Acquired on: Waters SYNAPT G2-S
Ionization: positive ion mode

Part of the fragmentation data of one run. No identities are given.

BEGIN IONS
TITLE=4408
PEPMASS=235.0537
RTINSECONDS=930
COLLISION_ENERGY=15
97.078 10
122.953 17
128.050 11
138.950 100
156.959 47
164.963 32
174.984 14
194.970 15
202.086 15
235.050 30
END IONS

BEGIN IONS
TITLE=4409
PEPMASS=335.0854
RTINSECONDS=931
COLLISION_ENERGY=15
122.952 11
122.957 15
138.949 100
156.959 31
162.985 27
164.962 12
190.976 11
194.973 11
219.008 36
261.051 46
END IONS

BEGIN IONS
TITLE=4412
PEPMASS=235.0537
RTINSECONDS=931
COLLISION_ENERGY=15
78.986 9
130.131 8
138.949 100
139.123 12
139.946 14
146.952 12
158.092 11
174.984 14
194.971 14
219.005 8
END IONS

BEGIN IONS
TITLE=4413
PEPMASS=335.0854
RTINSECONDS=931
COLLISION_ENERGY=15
122.954 21
138.949 100
140.965 22
156.958 25
159.044 22
164.963 27
190.978 32
201.000 20
219.007 40
261.052 50
END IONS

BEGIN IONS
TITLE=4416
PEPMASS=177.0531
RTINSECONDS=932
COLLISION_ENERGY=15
78.985 35
104.997 22
115.024 23
116.025 29
116.999 100
132.013 18
135.007 29
141.034 20
152.048 20
159.045 71
END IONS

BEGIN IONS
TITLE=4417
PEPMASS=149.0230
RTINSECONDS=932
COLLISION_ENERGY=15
77.006 100
78.986 33
93.001 91
100.027 62
108.035 96
119.015 42
121.033 36
149.026 44
END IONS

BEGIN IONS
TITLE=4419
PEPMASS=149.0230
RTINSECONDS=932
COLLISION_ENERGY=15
62.991 32
77.005 57
91.056 100
96.996 59
112.008 40
119.002 34
149.025 30
END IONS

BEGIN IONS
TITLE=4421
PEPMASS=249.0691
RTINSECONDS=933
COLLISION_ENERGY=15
78.983 41
111.092 41
152.963 41
158.977 100
160.826 51
167.922 57
183.167 76
190.974 41
228.253 53
235.006 57
END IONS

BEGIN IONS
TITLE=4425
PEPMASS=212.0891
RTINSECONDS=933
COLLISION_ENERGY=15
78.985 28
95.060 35
122.954 100
123.008 34
132.017 26
135.010 27
141.034 41
151.144 55
172.076 42
194.972 38
END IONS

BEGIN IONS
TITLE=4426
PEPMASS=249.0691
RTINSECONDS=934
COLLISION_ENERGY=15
128.116 18
138.950 48
140.964 20
156.148 26
158.973 24
174.181 23
191.974 49
231.058 23
232.150 29
249.065 100
END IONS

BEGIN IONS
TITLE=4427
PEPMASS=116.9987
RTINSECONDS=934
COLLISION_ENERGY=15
103.018 100
END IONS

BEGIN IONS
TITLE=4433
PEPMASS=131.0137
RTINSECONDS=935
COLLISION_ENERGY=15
69.034 38
104.996 40
123.219 100
END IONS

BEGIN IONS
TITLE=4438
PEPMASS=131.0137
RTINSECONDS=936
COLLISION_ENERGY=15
85.008 86
113.001 100
131.016 71
END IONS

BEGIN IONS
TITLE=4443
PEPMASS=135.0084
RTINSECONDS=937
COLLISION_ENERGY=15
62.990 21
65.980 19
85.978 21
90.055 100
98.925 40
END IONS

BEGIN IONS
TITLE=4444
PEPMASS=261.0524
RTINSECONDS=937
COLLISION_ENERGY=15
106.897 78
108.992 93
120.960 78
122.958 59
138.945 57
145.025 59
147.953 61
156.959 100
177.964 69
220.008 61
END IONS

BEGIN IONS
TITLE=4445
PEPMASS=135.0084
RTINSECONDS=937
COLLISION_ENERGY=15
62.991 51
78.983 100
85.050 38
89.936 41
92.999 46
135.005 43
END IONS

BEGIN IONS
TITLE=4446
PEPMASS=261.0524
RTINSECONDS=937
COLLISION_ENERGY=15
84.068 26
98.076 22
122.954 100
135.064 48
139.945 25
151.093 25
162.988 24
169.139 30
189.001 44
205.913 26
END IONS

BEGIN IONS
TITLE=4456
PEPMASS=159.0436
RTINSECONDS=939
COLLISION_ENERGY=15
78.981 48
79.054 33
87.025 37
103.020 62
115.946 56
117.000 95
118.001 100
127.086 57
129.015 41
141.036 61
END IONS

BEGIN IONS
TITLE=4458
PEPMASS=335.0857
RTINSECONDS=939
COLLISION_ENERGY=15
122.955 33
138.949 100
139.947 18
140.964 17
156.958 48
162.984 28
164.964 39
190.978 31
219.007 58
261.054 33
END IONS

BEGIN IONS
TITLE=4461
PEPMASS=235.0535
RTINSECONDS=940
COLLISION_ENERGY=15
113.108 13
120.937 28
122.955 36
126.966 19
138.949 100
140.948 13
156.959 63
189.001 15
192.992 9
194.973 18
END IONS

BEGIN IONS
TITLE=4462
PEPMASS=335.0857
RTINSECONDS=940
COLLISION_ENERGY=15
81.070 15
122.954 32
138.949 100
156.958 29
159.043 14
164.964 32
194.971 15
200.998 18
219.008 28
261.053 36
END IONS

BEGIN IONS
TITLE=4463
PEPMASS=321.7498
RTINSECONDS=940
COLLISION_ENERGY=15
97.075 100
113.107 37
130.131 34
202.081 23
219.961 28
238.103 83
278.124 32
288.167 29
301.257 25
307.155 23
END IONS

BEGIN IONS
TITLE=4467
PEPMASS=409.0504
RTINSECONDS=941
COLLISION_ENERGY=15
101.072 69
113.105 75
190.016 53
207.100 74
226.014 76
255.125 60
260.981 100
317.007 67
324.652 58
372.434 72
END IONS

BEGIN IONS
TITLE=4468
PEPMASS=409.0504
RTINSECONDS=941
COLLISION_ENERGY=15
78.985 61
238.105 76
260.980 66
319.001 79
360.778 100
376.068 61
390.280 62
391.044 82
393.083 64
399.351 71
END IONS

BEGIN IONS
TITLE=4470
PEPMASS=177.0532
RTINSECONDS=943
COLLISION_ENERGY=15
78.985 100
85.008 25
87.026 24
103.021 27
105.001 21
115.022 29
116.997 44
117.002 23
135.004 27
159.044 99
END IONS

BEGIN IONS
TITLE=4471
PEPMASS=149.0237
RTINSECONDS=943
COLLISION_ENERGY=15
77.006 77
90.985 100
130.127 44
END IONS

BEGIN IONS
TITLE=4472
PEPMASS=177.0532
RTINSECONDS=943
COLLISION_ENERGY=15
62.991 100
77.005 56
77.949 24
78.985 95
97.011 28
104.999 46
116.999 31
135.008 34
135.012 39
159.044 73
END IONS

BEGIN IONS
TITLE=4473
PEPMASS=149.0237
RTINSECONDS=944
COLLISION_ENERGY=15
111.025 65
129.991 60
131.011 100
END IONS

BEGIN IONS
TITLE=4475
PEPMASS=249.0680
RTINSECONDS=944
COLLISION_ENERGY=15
59.894 70
78.987 63
91.917 100
120.117 52
136.972 98
170.041 96
195.098 60
195.810 63
225.971 53
243.796 72
END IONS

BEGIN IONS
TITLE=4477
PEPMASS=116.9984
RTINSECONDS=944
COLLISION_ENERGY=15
110.166 100
END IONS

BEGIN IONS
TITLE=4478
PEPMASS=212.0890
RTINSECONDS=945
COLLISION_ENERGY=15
78.985 61
86.009 56
98.991 61
122.955 50
138.950 100
158.059 67
160.042 94
170.107 89
176.069 92
177.069 53
END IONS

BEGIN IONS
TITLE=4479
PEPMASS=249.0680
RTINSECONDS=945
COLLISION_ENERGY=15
96.081 44
100.075 37
122.953 91
138.948 49
140.967 42
156.960 35
162.102 49
176.982 100
182.093 37
189.122 67
END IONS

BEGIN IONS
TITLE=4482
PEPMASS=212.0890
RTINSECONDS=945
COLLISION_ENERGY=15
85.075 42
95.058 65
103.020 84
104.119 100
105.001 45
119.072 60
135.002 38
139.120 82
140.948 65
194.970 51
END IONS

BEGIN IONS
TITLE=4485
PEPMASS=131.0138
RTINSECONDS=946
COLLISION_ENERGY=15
78.986 86
105.000 58
105.314 100
106.359 36
114.004 35
END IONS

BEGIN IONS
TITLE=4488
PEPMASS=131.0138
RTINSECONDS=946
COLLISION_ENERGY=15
70.990 100
78.985 77
116.999 33
END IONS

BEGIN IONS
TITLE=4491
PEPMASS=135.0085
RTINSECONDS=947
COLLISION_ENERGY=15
55.930 24
58.901 32
59.990 87
62.991 100
78.986 56
118.086 55
120.941 27
135.007 27
END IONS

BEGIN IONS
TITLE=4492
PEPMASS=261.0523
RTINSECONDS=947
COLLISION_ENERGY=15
78.983 38
79.066 30
122.955 51
138.948 100
164.962 27
176.962 39
194.014 47
202.997 36
219.008 91
220.007 34
END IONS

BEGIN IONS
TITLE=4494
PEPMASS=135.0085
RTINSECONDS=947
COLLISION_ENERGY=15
62.992 54
78.985 100
120.994 38
128.152 30
END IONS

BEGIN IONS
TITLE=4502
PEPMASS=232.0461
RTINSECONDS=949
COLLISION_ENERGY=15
77.983 52
86.062 46
101.130 32
116.996 43
134.976 32
138.980 93
140.175 100
160.048 49
184.986 36
194.905 37
END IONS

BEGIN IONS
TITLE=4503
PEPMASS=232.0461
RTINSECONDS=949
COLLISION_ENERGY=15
92.060 45
97.076 36
115.020 49
117.023 43
117.930 50
129.098 47
140.965 37
173.953 100
175.020 42
202.105 41
END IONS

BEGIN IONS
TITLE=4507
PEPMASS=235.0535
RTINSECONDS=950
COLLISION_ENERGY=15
138.948 100
156.960 18
157.075 8
158.056 7
158.943 9
160.044 5
166.947 8
169.149 5
190.978 6
194.971 10
END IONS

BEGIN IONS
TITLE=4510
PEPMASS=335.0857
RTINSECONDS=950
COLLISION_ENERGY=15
122.955 32
138.949 100
156.958 33
159.043 31
162.985 20
164.965 28
190.977 31
200.997 20
219.008 28
261.052 48
END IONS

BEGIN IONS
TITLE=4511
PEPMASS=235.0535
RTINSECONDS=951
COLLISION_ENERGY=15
103.022 11
113.105 13
122.953 14
130.031 10
138.948 100
139.950 20
140.962 10
160.969 12
166.941 10
194.971 14
END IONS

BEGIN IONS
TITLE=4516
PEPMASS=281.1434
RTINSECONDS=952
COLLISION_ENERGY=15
55.967 97
70.065 98
73.084 71
93.123 76
94.870 65
156.148 100
158.114 68
186.225 69
208.763 89
214.131 85
END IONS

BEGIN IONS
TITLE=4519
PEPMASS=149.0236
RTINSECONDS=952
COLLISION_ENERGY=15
61.035 33
76.097 100
93.002 15
115.001 23
123.076 16
124.162 26
127.965 17
128.935 22
138.925 34
144.916 24
END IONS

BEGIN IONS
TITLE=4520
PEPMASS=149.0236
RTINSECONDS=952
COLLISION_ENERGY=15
89.590 63
109.083 100
140.139 34
143.923 26
END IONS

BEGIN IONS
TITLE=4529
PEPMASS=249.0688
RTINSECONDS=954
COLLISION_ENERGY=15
75.910 78
162.840 67
172.160 79
172.955 84
181.874 100
195.153 84
203.764 65
206.096 74
215.234 88
231.059 81
END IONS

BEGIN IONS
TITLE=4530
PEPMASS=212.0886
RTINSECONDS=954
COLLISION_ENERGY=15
78.984 97
111.090 49
113.106 45
135.007 77
138.947 33
147.041 47
170.124 29
176.069 35
187.192 81
194.128 100
END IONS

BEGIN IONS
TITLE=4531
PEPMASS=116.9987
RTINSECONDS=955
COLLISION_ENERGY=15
75.750 100
END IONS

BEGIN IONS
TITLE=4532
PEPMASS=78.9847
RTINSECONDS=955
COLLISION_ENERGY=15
52.771 100
END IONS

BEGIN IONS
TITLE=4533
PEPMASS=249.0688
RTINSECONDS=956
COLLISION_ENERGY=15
122.956 55
157.086 48
179.076 36
182.165 83
204.083 55
221.078 71
231.057 100
END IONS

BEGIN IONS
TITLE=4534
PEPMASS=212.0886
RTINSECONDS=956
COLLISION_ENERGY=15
78.985 88
96.994 62
97.077 48
105.020 64
122.952 100
123.008 67
126.100 69
131.017 60
194.903 43
199.001 74
END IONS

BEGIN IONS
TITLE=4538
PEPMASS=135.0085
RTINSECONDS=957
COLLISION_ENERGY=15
68.024 100
111.970 41
123.011 59
135.010 88
END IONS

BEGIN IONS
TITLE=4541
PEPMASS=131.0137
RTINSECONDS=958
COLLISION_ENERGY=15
62.016 100
END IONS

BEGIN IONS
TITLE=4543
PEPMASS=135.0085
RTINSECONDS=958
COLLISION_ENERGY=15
78.983 47
93.001 82
105.000 100
135.007 94
END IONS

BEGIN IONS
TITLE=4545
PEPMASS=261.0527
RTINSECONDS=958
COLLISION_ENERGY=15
78.985 44
127.938 33
135.007 29
138.950 100
139.949 45
142.958 27
146.952 34
159.050 61
175.143 31
190.973 30
END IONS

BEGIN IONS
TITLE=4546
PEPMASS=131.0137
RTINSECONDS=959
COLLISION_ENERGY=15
69.822 100
78.984 28
105.000 45
113.006 73
END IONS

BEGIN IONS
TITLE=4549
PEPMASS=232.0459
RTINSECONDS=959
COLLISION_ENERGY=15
89.007 97
89.118 41
116.998 53
133.029 44
135.981 75
140.966 49
154.988 76
158.975 56
194.905 100
198.957 44
END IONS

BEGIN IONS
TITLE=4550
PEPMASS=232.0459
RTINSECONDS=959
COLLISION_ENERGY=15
77.998 51
101.019 100
113.103 55
116.931 41
116.998 80
151.120 58
152.947 42
158.974 45
164.964 54
183.781 41
END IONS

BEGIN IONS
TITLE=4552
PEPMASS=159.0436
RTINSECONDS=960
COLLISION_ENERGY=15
54.044 59
76.054 100
105.018 66
108.065 57
116.997 91
135.011 57
139.001 59
143.029 70
148.975 64
159.043 100
END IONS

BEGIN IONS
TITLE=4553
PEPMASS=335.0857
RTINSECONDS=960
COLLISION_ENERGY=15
122.955 25
138.949 100
156.959 45
159.043 32
164.965 29
190.978 27
200.997 23
219.007 41
261.052 82
321.135 22
END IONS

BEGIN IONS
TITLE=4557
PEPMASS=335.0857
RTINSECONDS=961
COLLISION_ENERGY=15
122.955 36
138.950 100
139.947 21
156.959 27
162.986 24
164.963 18
190.978 21
200.998 21
219.005 21
261.053 46
END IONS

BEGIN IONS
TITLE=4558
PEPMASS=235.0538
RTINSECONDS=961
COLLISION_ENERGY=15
78.985 34
100.078 16
138.950 100
166.945 15
172.990 11
176.066 12
200.999 18
202.084 18
210.164 12
235.057 25
END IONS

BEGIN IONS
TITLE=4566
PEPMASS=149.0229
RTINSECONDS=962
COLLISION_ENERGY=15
62.990 23
70.100 37
100.930 19
106.949 27
113.003 49
114.848 19
115.111 100
121.028 25
141.080 27
145.179 33
END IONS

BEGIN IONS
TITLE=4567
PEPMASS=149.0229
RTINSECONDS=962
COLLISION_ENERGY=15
64.989 100
111.025 41
121.937 45
127.268 38
END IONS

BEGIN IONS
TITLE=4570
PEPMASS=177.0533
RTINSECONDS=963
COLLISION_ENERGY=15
78.984 92
80.981 20
87.025 19
98.988 23
103.018 25
105.001 20
116.998 96
135.008 45
159.046 100
159.050 32
END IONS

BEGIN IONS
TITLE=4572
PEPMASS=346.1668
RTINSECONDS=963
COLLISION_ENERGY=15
64.002 17
122.954 42
135.009 16
138.949 23
144.974 18
156.960 31
219.007 39
261.052 19
329.157 19
346.166 100
END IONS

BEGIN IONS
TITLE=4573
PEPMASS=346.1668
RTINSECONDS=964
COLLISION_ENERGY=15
122.954 7
156.957 13
162.985 15
200.998 19
214.998 6
219.011 10
247.306 8
261.052 17
328.155 13
346.167 100
END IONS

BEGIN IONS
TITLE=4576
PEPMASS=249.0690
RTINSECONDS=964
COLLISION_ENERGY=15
60.933 60
87.086 73
110.940 58
125.886 60
142.960 60
181.087 100
184.873 69
235.139 68
236.937 84
238.762 71
END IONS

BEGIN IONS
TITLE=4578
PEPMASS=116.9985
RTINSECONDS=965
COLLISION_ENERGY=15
52.659 39
85.318 100
109.898 43
END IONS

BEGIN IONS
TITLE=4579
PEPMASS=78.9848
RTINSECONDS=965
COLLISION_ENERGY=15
73.859 100
END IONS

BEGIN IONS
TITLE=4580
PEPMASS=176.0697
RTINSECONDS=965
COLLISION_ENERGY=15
62.990 62
78.985 57
97.008 18
103.019 26
104.999 39
117.000 39
129.036 26
141.036 18
159.045 100
160.042 15
END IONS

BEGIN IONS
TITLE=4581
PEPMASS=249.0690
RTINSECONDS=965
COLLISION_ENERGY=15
97.074 29
99.854 20
176.019 18
180.992 18
190.974 24
215.018 27
249.069 100
END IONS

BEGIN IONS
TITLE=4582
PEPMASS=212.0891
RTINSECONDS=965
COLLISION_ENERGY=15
120.937 93
125.105 43
135.008 80
143.130 66
147.048 59
158.062 100
170.974 43
175.012 48
194.973 54
202.083 98
END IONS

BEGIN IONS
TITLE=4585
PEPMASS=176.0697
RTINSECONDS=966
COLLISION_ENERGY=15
78.985 22
97.006 14
101.004 16
103.021 19
104.999 33
117.000 38
129.033 15
131.018 26
141.034 21
159.045 100
END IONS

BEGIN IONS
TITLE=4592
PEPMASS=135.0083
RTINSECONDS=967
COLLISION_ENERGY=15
52.053 64
95.123 30
104.999 100
107.939 32
130.130 62
132.933 38
END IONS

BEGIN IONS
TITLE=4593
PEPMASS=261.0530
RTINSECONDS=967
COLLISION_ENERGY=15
122.954 75
138.949 42
146.988 91
146.995 51
149.109 100
163.987 41
170.989 31
171.046 36
178.956 79
208.182 41
END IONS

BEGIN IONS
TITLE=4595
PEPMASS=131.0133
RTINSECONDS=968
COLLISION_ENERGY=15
62.992 59
96.539 100
131.012 70
END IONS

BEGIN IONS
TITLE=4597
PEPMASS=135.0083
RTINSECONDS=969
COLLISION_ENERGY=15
79.989 100
92.998 59
END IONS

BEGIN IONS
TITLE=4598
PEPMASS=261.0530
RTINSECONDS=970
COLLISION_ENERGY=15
79.055 50
122.955 100
138.947 43
142.034 30
148.967 33
158.954 30
176.964 28
190.977 35
200.998 77
249.065 31
END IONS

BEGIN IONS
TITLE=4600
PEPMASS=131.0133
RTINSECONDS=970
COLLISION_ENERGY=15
78.985 100
81.106 22
103.023 40
END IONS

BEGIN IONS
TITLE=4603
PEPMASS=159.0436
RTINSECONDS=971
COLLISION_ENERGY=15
85.010 56
89.005 40
103.022 45
113.004 62
114.007 29
116.998 100
131.014 61
141.036 38
145.851 39
159.045 35
END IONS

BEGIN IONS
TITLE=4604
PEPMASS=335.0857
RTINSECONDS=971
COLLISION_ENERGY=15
122.955 25
138.949 100
156.959 38
159.044 26
162.984 23
164.965 31
194.972 23
200.997 35
219.008 66
261.052 69
END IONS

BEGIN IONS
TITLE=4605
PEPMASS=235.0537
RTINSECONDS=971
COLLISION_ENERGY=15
100.076 12
122.955 10
124.952 8
138.949 100
139.948 27
146.952 10
156.958 18
164.963 36
167.078 8
190.975 8
END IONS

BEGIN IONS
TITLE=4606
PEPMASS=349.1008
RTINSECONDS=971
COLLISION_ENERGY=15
79.056 42
122.955 71
138.948 100
138.954 33
158.975 88
200.994 29
219.005 38
261.049 28
261.057 34
262.054 42
END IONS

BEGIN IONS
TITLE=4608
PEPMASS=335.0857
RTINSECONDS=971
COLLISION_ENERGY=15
116.999 22
122.954 58
138.949 100
139.950 20
156.958 44
159.043 29
164.962 21
190.976 28
219.008 44
261.054 48
END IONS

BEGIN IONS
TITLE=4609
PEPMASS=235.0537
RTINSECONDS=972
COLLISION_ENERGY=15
78.985 15
120.939 7
122.952 8
138.948 100
140.945 6
162.177 8
194.975 10
202.992 11
219.006 9
235.054 6
END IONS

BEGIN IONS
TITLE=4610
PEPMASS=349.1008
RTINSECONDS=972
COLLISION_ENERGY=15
81.069 48
122.955 100
138.946 74
148.970 34
162.988 37
164.966 40
205.027 44
219.009 36
261.051 91
261.059 43
END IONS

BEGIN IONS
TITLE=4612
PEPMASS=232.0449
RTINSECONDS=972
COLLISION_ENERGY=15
86.110 58
122.123 58
123.989 53
127.081 80
140.962 100
152.852 53
158.976 67
166.940 67
172.838 62
214.992 68
END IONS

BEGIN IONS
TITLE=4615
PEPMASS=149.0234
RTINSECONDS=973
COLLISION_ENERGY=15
52.999 70
60.013 64
62.997 20
80.982 34
92.998 22
113.003 30
124.157 22
125.880 39
132.015 30
140.012 100
END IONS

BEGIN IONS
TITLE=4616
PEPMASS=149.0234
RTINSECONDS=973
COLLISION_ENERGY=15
53.815 40
64.557 32
74.096 25
85.026 98
93.001 85
120.495 100
122.400 35
135.584 55
END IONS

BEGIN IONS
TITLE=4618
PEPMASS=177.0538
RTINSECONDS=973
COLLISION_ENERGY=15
62.990 43
87.025 35
88.988 22
103.020 36
105.000 72
107.012 21
116.999 100
131.015 41
135.009 59
159.044 69
END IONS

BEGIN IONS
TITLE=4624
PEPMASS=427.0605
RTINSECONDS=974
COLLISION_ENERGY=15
158.975 64
160.972 40
171.156 33
200.928 59
260.982 81
332.980 37
334.948 57
339.216 42
391.041 100
392.795 71
END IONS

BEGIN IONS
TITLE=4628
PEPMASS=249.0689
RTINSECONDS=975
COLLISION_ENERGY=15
126.113 46
128.112 23
137.177 24
160.041 18
166.028 18
193.104 54
214.887 24
214.993 47
233.006 91
249.067 100
END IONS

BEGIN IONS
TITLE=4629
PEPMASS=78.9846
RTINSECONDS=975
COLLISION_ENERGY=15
74.787 100
END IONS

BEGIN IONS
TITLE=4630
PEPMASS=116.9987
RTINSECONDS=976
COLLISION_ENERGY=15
57.932 37
78.505 100
END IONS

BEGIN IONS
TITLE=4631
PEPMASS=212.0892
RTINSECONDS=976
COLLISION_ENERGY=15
79.983 29
101.003 33
122.958 100
125.952 48
134.072 39
136.084 30
138.948 29
140.967 53
150.099 45
156.147 70
END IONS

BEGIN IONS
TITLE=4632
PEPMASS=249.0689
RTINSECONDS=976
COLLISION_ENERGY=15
131.015 57
138.947 24
148.971 34
186.979 100
194.973 51
222.895 31
231.054 25
249.072 24
END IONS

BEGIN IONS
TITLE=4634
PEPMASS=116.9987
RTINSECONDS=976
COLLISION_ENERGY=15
67.703 100
END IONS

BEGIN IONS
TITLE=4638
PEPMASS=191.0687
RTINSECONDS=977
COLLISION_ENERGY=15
55.043 78
77.006 58
77.024 73
78.993 66
103.020 83
113.004 100
115.017 58
133.030 66
159.042 67
175.168 83
END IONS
